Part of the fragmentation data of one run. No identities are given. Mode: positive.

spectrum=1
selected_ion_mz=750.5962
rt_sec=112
M/Z	INTENSITY [%]
104.1123	2
184.0814	68
185.0838	4
186.0851	2
361.2855	2
496.3575	4
510.4773	3
609.5059	6
732.5644	7
750.5897	100
END

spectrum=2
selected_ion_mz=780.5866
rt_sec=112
M/Z	INTENSITY [%]
86.1002	2
184.0776	46
597.5293	2
639.5321	3
721.5070	7
750.6013	8
780.5807	100
END

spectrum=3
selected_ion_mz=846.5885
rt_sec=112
M/Z	INTENSITY [%]
184.0795	14
639.5641	4
721.5108	6
780.5847	100
END

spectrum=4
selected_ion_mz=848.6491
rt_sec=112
M/Z	INTENSITY [%]
59.9652	15
82.8850	15
86.9355	15
142.8899	15
146.1455	15
178.0753	15
184.0852	100
186.1579	15
191.8108	15
258.8279	15
271.1325	15
350.0612	15
398.1185	15
575.5227	31
707.6222	31
830.6678	31
831.5916	31
846.5521	31
END

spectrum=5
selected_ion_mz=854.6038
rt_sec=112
M/Z	INTENSITY [%]
43.9545	25
138.0563	25
184.0852	100
185.0704	25
217.1150	25
270.8503	25
327.0605	25
356.9789	25
375.9933	50
454.2691	25
496.3763	25
509.6648	25
531.3122	50
544.3653	25
599.5269	50
795.5250	50
837.5354	50
848.6674	75
END

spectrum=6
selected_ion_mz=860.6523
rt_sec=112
M/Z	INTENSITY [%]
62.0873	3
66.9713	3
184.0814	68
262.0598	7
307.8964	3
318.1301	3
368.6526	3
403.8905	3
421.2770	3
493.4218	3
494.3806	7
494.9308	3
550.3757	3
582.1905	3
597.8694	3
650.4071	3
854.6102	14
860.6520	100
END

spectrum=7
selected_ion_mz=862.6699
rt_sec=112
M/Z	INTENSITY [%]
184.0795	34
761.9445	1
860.0007	1
860.6561	9
862.6693	100
END

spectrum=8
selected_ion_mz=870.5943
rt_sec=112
M/Z	INTENSITY [%]
99.0797	3
145.8806	3
184.0757	30
418.5038	3
477.3958	3
526.3481	3
544.3456	3
554.4716	3
576.3187	3
599.4787	3
615.4464	3
625.5496	3
651.5402	3
707.3007	3
729.6194	6
815.5801	6
824.5710	6
862.6693	100
END

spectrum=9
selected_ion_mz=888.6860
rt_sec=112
M/Z	INTENSITY [%]
73.0301	6
184.0814	31
188.0303	6
230.7944	6
246.2109	6
254.7943	6
265.2751	6
268.9317	12
301.1278	6
397.3813	6
452.2794	6
485.2952	6
506.6899	6
511.0776	6
522.3929	6
732.6062	12
870.7372	12
888.6858	100
END

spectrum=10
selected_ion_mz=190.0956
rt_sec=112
M/Z	INTENSITY [%]
55.0802	50
58.9951	100
67.0311	100
79.0535	50
81.0730	100
86.1027	50
88.0212	50
91.0329	50
95.1178	50
111.0439	50
130.0386	50
132.0851	50
132.8567	50
137.1380	100
145.0838	100
147.0659	50
160.0709	50
161.8020	50
END

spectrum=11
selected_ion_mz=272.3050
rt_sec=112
M/Z	INTENSITY [%]
43.0572	40
44.0505	40
45.0183	20
57.0713	20
61.0858	20
62.0606	20
70.0643	40
71.0855	20
75.0264	60
83.0872	20
88.9412	20
91.0383	20
93.0757	20
100.0725	20
102.0206	20
133.0982	40
254.2985	40
272.3022	100
END

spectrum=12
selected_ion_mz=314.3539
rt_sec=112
M/Z	INTENSITY [%]
56.0608	13
57.0734	26
58.0683	13
60.0468	13
62.0629	26
71.0903	13
76.0438	26
81.0742	13
86.0193	13
97.0326	13
103.0167	13
104.9917	13
121.0936	13
130.0691	13
136.0670	52
252.1338	26
305.7274	26
314.3511	100
END

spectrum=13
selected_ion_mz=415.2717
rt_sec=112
M/Z	INTENSITY [%]
56.0503	4
70.0666	58
86.0988	27
134.0858	18
141.1029	54
157.1399	4
169.1011	100
185.1314	6
210.7612	4
229.1638	11
247.1753	15
282.1909	18
300.2089	9
310.1789	4
314.3560	4
397.2549	6
415.2725	9
END

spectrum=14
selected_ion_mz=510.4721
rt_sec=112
M/Z	INTENSITY [%]
70.0655	11
73.0192	11
85.0302	11
86.0975	23
94.9877	11
108.0550	11
141.1046	11
153.0828	11
169.0993	23
173.0975	11
184.0774	11
223.1427	11
247.1554	11
269.1597	11
282.1932	23
289.8128	11
339.3089	34
510.4706	100
END

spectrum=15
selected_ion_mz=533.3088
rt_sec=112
M/Z	INTENSITY [%]
135.1424	25
143.0259	50
144.0260	50
169.1395	25
176.9910	25
195.0022	100
200.8147	25
239.0286	25
268.8047	25
322.9810	25
330.2347	25
360.2335	25
418.8025	25
426.4065	50
458.7307	25
461.0544	25
510.4642	75
533.3059	75
END

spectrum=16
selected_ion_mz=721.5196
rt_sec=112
M/Z	INTENSITY [%]
184.0793	100
185.0836	20
580.5364	3
END

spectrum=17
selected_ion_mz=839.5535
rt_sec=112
M/Z	INTENSITY [%]
42.9079	6
44.0160	6
109.0845	6
172.1890	6
176.9779	6
184.0736	54
185.0855	17
262.0618	11
262.1801	6
370.4029	6
377.3950	6
401.3213	6
447.0964	11
461.9692	6
485.9266	6
698.5143	11
721.5744	100
754.5679	41
END

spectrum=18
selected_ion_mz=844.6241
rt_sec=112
M/Z	INTENSITY [%]
41.0604	12
184.0793	24
185.0894	24
211.0204	12
308.9821	12
363.0879	12
411.7430	12
446.2113	12
450.8963	12
451.7173	12
518.3372	12
634.4453	12
638.6008	12
695.4868	12
696.4210	12
703.5936	24
839.6714	48
844.6143	100
END

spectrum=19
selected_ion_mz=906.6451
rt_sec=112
M/Z	INTENSITY [%]
104.9830	25
179.8179	25
184.0755	25
199.8241	25
262.0778	25
262.7106	25
307.7482	25
316.2951	25
355.0826	25
355.7662	25
359.6522	25
374.1911	25
413.2159	25
466.9090	25
678.5974	50
743.5750	50
782.5917	50
844.5735	100
END

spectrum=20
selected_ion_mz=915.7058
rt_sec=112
M/Z	INTENSITY [%]
47.0598	50
47.9354	50
172.1208	50
184.0831	100
192.0832	50
209.2317	50
210.8142	50
211.9339	50
269.1412	50
280.7926	50
282.0964	100
287.8376	50
298.2786	50
305.9216	50
651.5576	100
732.5524	100
830.6186	100
906.6432	100
END

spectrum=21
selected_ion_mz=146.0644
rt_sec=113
M/Z	INTENSITY [%]
42.0688	29
44.0057	29
46.0387	29
47.9111	29
51.0253	29
53.0692	29
55.0218	33
56.0208	29
62.9306	33
65.0372	33
75.0446	33
91.0664	33
98.0138	33
117.0604	100
118.0707	67
119.0746	33
128.0574	67
146.0672	67
END

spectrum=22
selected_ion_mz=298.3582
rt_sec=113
M/Z	INTENSITY [%]
61.0133	12
74.0992	4
136.0654	100
298.3586	36
END

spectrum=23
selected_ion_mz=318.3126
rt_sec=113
M/Z	INTENSITY [%]
41.9285	7
42.0351	14
43.9638	7
56.0471	7
57.0723	14
60.0446	100
61.0298	7
67.0587	14
69.0714	14
70.0666	7
83.0872	14
93.0730	14
121.1044	14
136.0670	35
252.2744	14
282.2900	14
298.3586	69
300.3063	14
END

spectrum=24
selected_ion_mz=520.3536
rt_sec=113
M/Z	INTENSITY [%]
45.0363	14
52.0676	4
73.0625	4
87.0508	4
89.0606	84
91.0772	4
102.8941	4
112.9775	4
131.0728	7
133.0885	100
135.1048	4
175.1076	4
177.1219	37
184.0774	4
221.1486	7
265.1719	11
459.2968	7
503.3260	24
END

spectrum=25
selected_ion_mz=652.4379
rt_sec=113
M/Z	INTENSITY [%]
89.0619	23
131.0728	14
133.0885	100
139.0372	5
141.9104	5
144.1761	5
146.8837	5
159.0909	5
177.1237	9
184.0812	84
185.0874	19
186.0830	9
190.9921	5
219.1260	9
221.1486	9
353.2260	14
445.2174	9
635.4155	19
END

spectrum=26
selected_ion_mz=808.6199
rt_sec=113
M/Z	INTENSITY [%]
184.0793	39
667.5571	2
749.5422	1
808.6189	100
END

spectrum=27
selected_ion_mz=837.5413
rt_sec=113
M/Z	INTENSITY [%]
184.0793	100
185.0874	14
262.0641	4
696.5435	4
752.5309	6
END

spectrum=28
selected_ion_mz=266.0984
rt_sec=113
M/Z	INTENSITY [%]
43.0203	4
45.0306	4
59.0491	4
85.0199	4
87.0285	4
97.0713	4
100.0796	8
101.0676	4
103.0424	8
136.0654	100
148.0613	4
165.1063	4
171.8646	4
174.0455	4
185.0473	4
202.2172	4
210.8449	4
266.0996	8
END

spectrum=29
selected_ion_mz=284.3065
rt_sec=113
M/Z	INTENSITY [%]
43.0102	25
44.0524	25
53.0119	25
57.0713	50
60.0816	100
67.0541	50
70.0631	25
81.0730	25
83.0911	25
85.1028	100
95.0891	50
98.0625	50
99.0937	25
107.0596	25
136.0671	100
194.0516	50
211.0878	50
266.3083	75
END

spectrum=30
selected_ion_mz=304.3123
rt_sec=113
M/Z	INTENSITY [%]
43.0553	14
56.0524	14
58.0693	21
69.0738	14
74.0605	14
77.0459	14
91.0584	100
111.1180	21
113.0597	28
126.0346	7
163.0935	14
212.2471	89
215.1108	14
243.1025	21
256.1081	14
256.2701	21
284.3386	28
304.3112	61
END

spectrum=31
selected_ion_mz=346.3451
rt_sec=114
M/Z	INTENSITY [%]
57.0713	20
60.0468	100
62.9261	20
65.0417	20
71.0500	40
95.0863	40
98.9860	80
107.0901	20
111.1210	20
124.0826	60
135.0787	40
139.0438	40
192.0268	40
203.8352	40
227.0985	40
292.3208	40
310.3201	80
328.3348	60
END

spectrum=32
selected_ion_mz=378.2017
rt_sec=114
M/Z	INTENSITY [%]
56.0513	13
74.0617	100
84.0456	9
116.0742	22
134.0858	65
135.0852	18
144.0682	13
160.1011	13
173.0957	32
179.1119	13
199.1096	61
217.1252	29
227.1112	13
235.1380	13
282.1508	13
300.1700	27
324.1667	13
342.1729	18
END

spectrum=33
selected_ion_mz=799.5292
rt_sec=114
M/Z	INTENSITY [%]
86.0975	10
136.0687	10
160.0282	5
162.9356	5
176.9779	5
177.1107	5
179.1176	5
184.0755	100
185.0875	26
278.9823	10
603.5766	10
658.5393	10
714.5211	10
739.4955	16
740.5086	28
781.5897	26
781.8687	10
797.1823	10
END

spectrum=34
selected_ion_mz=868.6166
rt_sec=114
M/Z	INTENSITY [%]
184.0832	80
188.9234	20
225.2449	20
226.8233	20
248.0378	20
254.1641	20
295.3248	20
295.9168	20
325.7755	20
359.7882	20
458.2343	20
543.2343	40
595.4832	40
721.6161	40
727.6047	80
783.6183	80
799.6125	100
850.6251	40
END

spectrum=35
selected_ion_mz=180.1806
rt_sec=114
M/Z	INTENSITY [%]
45.0353	50
57.0723	25
70.0325	25
74.0279	25
77.0410	50
82.0554	25
91.0571	25
94.0708	50
97.9929	25
107.0523	100
110.1055	25
112.0622	50
119.0761	50
120.0335	25
121.0843	25
136.0835	50
137.0903	25
138.0513	50
END

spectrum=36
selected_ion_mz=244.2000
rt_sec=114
M/Z	INTENSITY [%]
43.0544	15
55.0552	51
57.0713	27
67.0541	25
69.0715	71
79.0572	28
81.0717	74
83.0885	100
93.0744	26
95.0891	73
97.1060	47
107.0887	40
111.0854	23
121.1029	35
124.1140	20
130.0707	26
163.1510	37
180.1837	54
END

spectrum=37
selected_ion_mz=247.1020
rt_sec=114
M/Z	INTENSITY [%]
55.0552	10
58.9983	10
67.0541	10
79.0585	10
81.0679	10
83.0885	10
85.0639	10
95.0877	24
97.1060	15
107.0901	10
110.0996	10
111.0839	10
114.1006	10
130.0739	15
136.0638	100
137.0705	10
157.0484	10
180.1799	15
END

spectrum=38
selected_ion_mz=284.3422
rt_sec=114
M/Z	INTENSITY [%]
44.0524	3
55.0531	6
57.0734	3
58.0629	3
60.0827	23
67.0541	3
69.0715	6
81.0692	3
83.0860	3
85.1015	3
89.0632	3
95.0877	3
133.0885	6
136.0654	16
211.0857	6
239.0830	6
266.2922	9
284.3410	100
END

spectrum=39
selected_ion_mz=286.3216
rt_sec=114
M/Z	INTENSITY [%]
43.0562	15
44.0486	15
45.0363	29
52.0696	15
57.0713	29
58.0672	29
60.0838	15
62.0618	29
69.0715	44
70.0702	15
71.0855	15
85.1028	44
89.0619	29
133.0885	29
215.1088	44
243.1003	58
268.3027	100
284.3481	58
END

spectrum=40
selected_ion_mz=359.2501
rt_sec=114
M/Z	INTENSITY [%]
57.0670	8
81.0350	8
86.9145	8
87.0298	8
88.9837	8
95.0877	15
97.0118	15
107.0843	8
113.0507	8
121.1121	8
238.2233	100
253.1725	15
269.1136	23
271.1000	23
279.1959	23
288.1262	15
296.2191	30
314.2365	23
END

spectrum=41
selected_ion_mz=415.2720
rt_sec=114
M/Z	INTENSITY [%]
70.0667	29
86.0949	19
134.0842	14
141.1080	29
144.0699	4
157.1329	4
169.1011	100
229.1639	10
247.1754	17
254.1977	6
282.2003	6
300.2065	6
310.1839	4
397.2634	4
END

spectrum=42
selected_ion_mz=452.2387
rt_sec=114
M/Z	INTENSITY [%]
86.0975	25
89.0632	5
98.0625	5
104.0506	10
120.0827	100
128.9448	5
132.0997	10
134.0842	10
136.0671	15
141.1046	15
146.0673	10
169.1066	20
170.0949	5
174.0585	10
279.1912	15
300.2089	10
311.2740	10
421.7067	10
END

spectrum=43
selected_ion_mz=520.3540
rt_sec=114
M/Z	INTENSITY [%]
45.0353	8
48.0269	4
87.0455	16
89.0619	80
91.0812	4
131.0760	8
133.0869	100
135.1130	4
175.1021	4
177.1200	49
221.1403	12
262.7562	4
265.1788	8
267.1690	4
283.1810	4
296.9863	4
309.1922	4
503.3387	19
END

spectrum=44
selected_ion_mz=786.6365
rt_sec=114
M/Z	INTENSITY [%]
184.0793	45
786.6348	100
END

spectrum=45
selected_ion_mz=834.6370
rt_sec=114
M/Z	INTENSITY [%]
184.0793	48
786.6309	100
834.6375	49
END

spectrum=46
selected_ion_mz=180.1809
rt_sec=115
M/Z	INTENSITY [%]
45.0344	80
57.0394	20
61.0111	60
70.0443	20
74.0242	20
77.0409	40
79.0535	40
81.9612	20
82.0643	20
87.0272	20
89.0672	20
93.0770	20
95.0109	20
96.0494	20
97.9929	40
107.0552	100
112.0666	20
117.0391	20
END

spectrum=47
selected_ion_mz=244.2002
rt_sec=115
M/Z	INTENSITY [%]
55.0562	71
57.0712	51
67.0552	33
69.0714	81
71.0867	33
79.0547	48
81.0717	82
83.0885	100
93.0702	47
95.0876	83
97.1031	84
100.0781	39
107.0872	58
111.0824	27
121.1028	68
130.0658	25
163.1509	48
180.1780	78
END

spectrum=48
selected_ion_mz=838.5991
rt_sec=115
M/Z	INTENSITY [%]
46.9538	5
72.8884	5
162.0219	5
184.0812	100
184.9632	5
185.0759	11
261.7161	5
262.0572	11
262.2278	5
264.0448	5
305.2778	5
339.3165	5
432.3909	5
697.5599	16
758.5762	11
780.5799	11
820.6119	11
828.6106	27
END

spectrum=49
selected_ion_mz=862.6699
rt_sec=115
M/Z	INTENSITY [%]
184.0793	40
838.6533	5
862.6601	100
END

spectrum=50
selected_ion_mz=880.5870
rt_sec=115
M/Z	INTENSITY [%]
157.8666	3
167.1894	3
173.0216	3
184.0773	20
185.0702	3
185.8147	3
218.0995	7
240.1053	3
254.1864	3
267.6998	3
283.7440	3
378.0039	3
379.8505	3
625.5559	10
795.5598	7
817.9047	7
862.6642	100
863.5726	7
END

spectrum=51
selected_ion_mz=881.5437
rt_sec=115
M/Z	INTENSITY [%]
87.0429	40
184.0793	40
202.8972	20
218.0995	40
240.9248	20
267.8125	20
269.7132	20
274.1652	20
291.3483	20
309.7508	20
311.2366	20
312.8801	20
623.5329	40
626.5475	40
780.5956	40
783.5944	40
796.5511	100
840.5103	40
END

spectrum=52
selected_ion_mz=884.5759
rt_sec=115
M/Z	INTENSITY [%]
164.0461	4
181.8456	4
182.1376	4
184.0812	100
257.1391	4
262.0595	4
262.2597	4
281.0092	4
388.8960	4
389.7418	4
390.4690	9
399.2770	4
433.2183	4
626.5440	13
783.5944	9
799.5565	9
825.5833	13
839.5693	9
END

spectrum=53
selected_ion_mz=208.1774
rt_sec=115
M/Z	INTENSITY [%]
45.0287	10
57.0320	10
59.0501	10
79.9368	5
81.0578	5
81.9675	5
91.0584	5
93.0472	5
109.0918	5
110.0686	5
120.0873	5
123.0702	5
142.0896	10
178.1314	15
190.1597	10
192.1474	19
193.1520	35
208.1739	100
END

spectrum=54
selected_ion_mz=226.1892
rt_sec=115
M/Z	INTENSITY [%]
41.0388	36
43.0553	22
55.0531	44
57.0702	29
67.0541	36
69.0703	56
81.0730	36
83.0872	100
86.0636	22
93.0716	36
95.0863	55
96.0824	22
97.1045	36
100.0809	22
107.0901	36
111.0854	22
114.0946	29
180.1799	22
END

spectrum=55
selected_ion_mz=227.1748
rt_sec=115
M/Z	INTENSITY [%]
43.0175	25
44.0160	25
55.0551	50
57.0712	75
67.0564	50
69.0703	100
70.0666	25
72.0819	25
72.8908	25
79.0522	25
80.0613	25
80.8959	25
82.0744	50
83.0885	75
93.0730	50
95.0918	50
97.0713	50
107.0915	50
END

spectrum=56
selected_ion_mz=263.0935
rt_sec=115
M/Z	INTENSITY [%]
78.9723	15
86.0075	100
90.9511	15
105.8517	15
118.0661	15
130.0690	15
132.0157	60
142.0711	15
143.0813	15
143.8978	15
158.0944	15
172.0672	15
173.0346	15
174.0417	74
176.0517	30
177.9176	15
189.0992	15
190.0628	30
END

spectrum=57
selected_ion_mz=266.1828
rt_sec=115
M/Z	INTENSITY [%]
45.0344	4
59.0501	4
87.0455	4
100.0795	4
101.0633	4
119.0377	4
132.0867	4
136.0637	100
136.9816	4
206.1612	4
223.9811	4
END

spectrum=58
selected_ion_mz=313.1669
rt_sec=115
M/Z	INTENSITY [%]
41.0144	8
57.0723	8
59.0372	8
63.8963	8
68.0509	8
69.0633	8
81.0742	16
83.0859	8
87.0429	8
87.9895	8
91.0637	8
91.9605	8
103.0252	16
106.8706	8
119.0454	16
120.0811	100
136.0637	92
142.0393	16
END

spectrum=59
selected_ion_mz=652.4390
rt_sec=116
M/Z	INTENSITY [%]
62.0628	20
89.0619	100
120.0811	40
124.9985	20
133.0900	100
133.9653	20
136.0735	20
143.9821	20
176.1823	20
177.1199	40
184.0735	100
185.0874	40
186.0772	40
191.1707	20
191.9683	20
195.7840	20
209.7849	20
635.4366	80
END

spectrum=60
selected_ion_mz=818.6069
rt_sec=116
M/Z	INTENSITY [%]
72.0151	12
113.0298	12
125.0095	12
133.1030	12
172.0783	12
184.0812	100
185.0817	24
221.1507	12
232.0106	12
308.2957	12
339.6661	12
635.4083	24
649.5680	24
652.4258	24
652.5623	24
677.5834	74
720.5854	24
759.4745	24
END

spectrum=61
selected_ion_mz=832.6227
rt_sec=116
M/Z	INTENSITY [%]
184.0812	53
677.5798	2
818.6163	3
832.6123	100
END

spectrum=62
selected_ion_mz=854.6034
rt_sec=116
M/Z	INTENSITY [%]
74.0254	4
84.0456	4
184.0793	19
187.1542	4
269.9302	4
270.2882	4
324.8146	4
354.9104	4
386.3173	4
404.0256	4
432.4815	4
599.5331	8
756.6112	8
769.5349	8
795.5201	8
814.6203	8
832.6245	100
836.5546	8
END

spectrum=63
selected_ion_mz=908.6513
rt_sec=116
M/Z	INTENSITY [%]
184.0754	100
208.8090	33
223.0902	67
308.2241	33
320.2363	33
357.0795	33
393.8644	33
397.1204	33
460.4057	33
476.7506	33
594.8315	33
599.5193	67
618.3989	33
624.1542	33
648.9091	33
665.4381	33
672.5444	33
854.6133	100
END

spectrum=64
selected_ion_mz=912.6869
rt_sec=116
M/Z	INTENSITY [%]
60.0500	4
72.8824	4
100.1133	4
115.0588	4
137.8746	4
148.8232	4
184.0793	18
192.0656	4
227.8933	4
233.2388	4
441.8550	4
486.8036	4
508.1171	4
515.7868	4
539.9275	4
547.5499	4
908.6456	18
912.6831	100
END

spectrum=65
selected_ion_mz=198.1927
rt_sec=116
M/Z	INTENSITY [%]
43.0202	50
48.9644	50
72.0818	100
83.0858	50
84.0236	50
87.1057	50
98.9802	50
109.8946	50
123.1200	50
133.8611	43
134.1198	43
134.9772	43
135.8210	43
137.9074	43
139.9499	43
143.0055	43
144.0696	43
196.0690	50
END

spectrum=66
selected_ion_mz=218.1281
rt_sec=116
M/Z	INTENSITY [%]
118.0705	12
128.0540	3
130.0657	4
145.0802	100
146.0636	5
147.0589	33
157.0798	7
173.0750	7
END

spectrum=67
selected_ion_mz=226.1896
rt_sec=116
M/Z	INTENSITY [%]
43.0543	22
55.0551	100
57.0712	37
67.0574	22
69.0714	93
79.0584	22
81.0716	57
83.0871	71
91.0596	29
93.0715	44
95.0862	53
97.1058	29
100.0794	37
107.0885	29
121.1042	44
124.1169	22
125.1021	22
145.0835	51
END

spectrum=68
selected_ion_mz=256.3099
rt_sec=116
M/Z	INTENSITY [%]
40.0286	2
41.0396	2
43.0562	5
44.0485	2
45.0343	7
48.9910	2
57.0733	10
58.0660	2
60.0804	21
69.0457	2
71.0914	5
83.0935	2
85.1053	2
89.0631	5
93.0756	5
95.0875	7
133.1045	5
256.3102	100
END

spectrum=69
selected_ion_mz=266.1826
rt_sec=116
M/Z	INTENSITY [%]
59.0490	7
73.0275	7
86.0622	5
99.0445	5
119.0376	5
120.0841	5
136.0619	100
138.1072	5
161.0394	5
256.3169	7
END

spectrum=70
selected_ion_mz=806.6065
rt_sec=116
M/Z	INTENSITY [%]
184.0809	57
665.5533	2
747.5071	2
806.6088	100
END

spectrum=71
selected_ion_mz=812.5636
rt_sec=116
M/Z	INTENSITY [%]
86.1000	4
184.0809	100
185.0815	7
186.0866	6
361.2873	8
671.5199	6
727.5428	4
732.5703	10
754.5783	7
769.5222	4
806.6048	78
END

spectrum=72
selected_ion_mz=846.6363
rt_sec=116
M/Z	INTENSITY [%]
56.0333	12
184.0790	96
185.0795	12
227.8124	6
229.1699	6
230.1581	6
233.8356	6
399.4731	12
705.6107	17
727.5655	12
748.5564	17
783.5266	12
786.6177	12
787.5009	29
791.5840	12
812.6511	100
819.4921	12
844.0659	12
END

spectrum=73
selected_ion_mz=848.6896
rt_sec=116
M/Z	INTENSITY [%]
184.0790	100
214.0071	9
217.8046	9
244.9682	9
247.0733	9
252.9731	9
287.2723	9
289.2145	9
307.0184	17
564.4626	17
573.5306	17
575.5248	17
707.6318	34
789.4977	17
821.5211	17
830.6295	17
831.6019	17
846.5706	26
END

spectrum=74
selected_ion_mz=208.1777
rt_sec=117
M/Z	INTENSITY [%]
41.0378	4
44.0513	2
45.0390	2
46.0672	2
57.0351	4
59.0544	4
80.0511	4
91.0596	4
93.0728	4
117.0678	4
121.0934	4
123.0701	5
130.0721	4
174.0582	4
178.1293	5
192.1472	9
193.1498	40
208.1797	100
END

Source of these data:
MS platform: ABI Sciex 6600 TripleTOF
Run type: pooled QC
Sample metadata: treatment: quality control; chromatography: Reversed phase; ACQUITY UPLC BEH Amide (100 x 2.1mm,1.7um); material: Breast cancer cells
Data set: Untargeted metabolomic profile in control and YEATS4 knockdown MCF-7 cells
